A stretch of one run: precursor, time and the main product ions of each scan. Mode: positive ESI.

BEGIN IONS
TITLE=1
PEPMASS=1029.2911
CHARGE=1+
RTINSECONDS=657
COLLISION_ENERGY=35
597.5072 7
705.2723 9
792.1859 11
848.8646 11
867.3864 100
876.3488 7
922.3347 5
939.4574 5
942.9791 17
944.4280 44
960.6174 6
969.2416 55
970.4688 10
1011.1506 4
END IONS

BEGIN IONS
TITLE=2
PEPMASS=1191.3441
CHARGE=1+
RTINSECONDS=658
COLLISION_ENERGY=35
705.3624 8
849.2791 8
850.4550 2
867.3298 12
868.3652 3
969.3300 2
970.4304 2
1011.4041 24
1012.4313 5
1029.3390 37
1030.3762 20
1071.4828 7
1072.5167 4
1131.3975 100
1132.4033 38
1133.4857 1
1173.3124 2
1174.5984 3
END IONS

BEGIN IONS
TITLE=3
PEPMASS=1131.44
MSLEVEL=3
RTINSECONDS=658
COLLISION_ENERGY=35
615.8945 2
849.3619 3
969.5562 5
1011.4115 11
1071.4856 100
END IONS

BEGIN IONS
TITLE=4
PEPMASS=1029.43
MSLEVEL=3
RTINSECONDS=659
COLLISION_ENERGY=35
867.1611 75
969.3708 100
END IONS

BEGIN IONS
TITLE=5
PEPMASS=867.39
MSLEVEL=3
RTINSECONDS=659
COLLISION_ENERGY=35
482.5809 12
795.0248 100
807.1444 43
END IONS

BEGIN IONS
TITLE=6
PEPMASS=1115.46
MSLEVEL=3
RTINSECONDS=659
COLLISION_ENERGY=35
509.1488 5
569.3138 3
629.2997 10
671.1757 5
731.2802 4
791.5081 9
833.4037 19
893.2535 3
953.3560 29
995.4398 22
1055.4224 100
END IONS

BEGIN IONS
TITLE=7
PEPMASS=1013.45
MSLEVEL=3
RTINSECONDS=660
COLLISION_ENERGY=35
295.6620 1
346.9999 2
509.3465 22
527.2590 7
629.0709 2
671.2731 61
689.4220 38
731.4857 4
791.2836 2
791.8877 2
833.4054 54
851.4641 60
893.4519 29
923.5883 5
952.8538 3
953.4938 100
995.3380 8
END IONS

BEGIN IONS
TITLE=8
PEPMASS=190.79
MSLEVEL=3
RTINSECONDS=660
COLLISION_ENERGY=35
122.8670 100
END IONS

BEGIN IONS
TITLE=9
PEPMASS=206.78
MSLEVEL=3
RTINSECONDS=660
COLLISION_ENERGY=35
122.8290 100
END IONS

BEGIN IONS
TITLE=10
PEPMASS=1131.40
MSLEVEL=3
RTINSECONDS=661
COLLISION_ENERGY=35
404.3384 3
503.9293 5
620.7307 4
807.3428 21
849.1833 14
969.3667 11
1011.7100 11
1071.4940 100
END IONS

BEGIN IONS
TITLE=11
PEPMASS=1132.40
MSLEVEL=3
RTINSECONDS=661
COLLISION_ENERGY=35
536.7321 2
808.4103 3
850.0687 4
969.3441 5
970.2013 11
1011.2224 7
1012.5129 11
1071.6392 27
1072.4395 100
END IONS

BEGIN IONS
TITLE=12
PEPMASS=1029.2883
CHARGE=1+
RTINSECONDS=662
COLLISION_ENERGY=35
509.5274 1
525.2747 4
543.0273 2
687.2649 7
705.3989 14
715.4808 1
807.6353 2
849.3318 18
867.3484 60
876.4341 3
909.3618 6
944.3119 3
969.4342 100
987.1794 2
993.3772 4
1011.4320 2
END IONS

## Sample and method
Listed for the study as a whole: food metagenome, blank sample
MS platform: LTQ-FT (Thermo Fisher Scientific)
Run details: food: Lactic acid bacteria beverages; organism: food metagenome
Dataset: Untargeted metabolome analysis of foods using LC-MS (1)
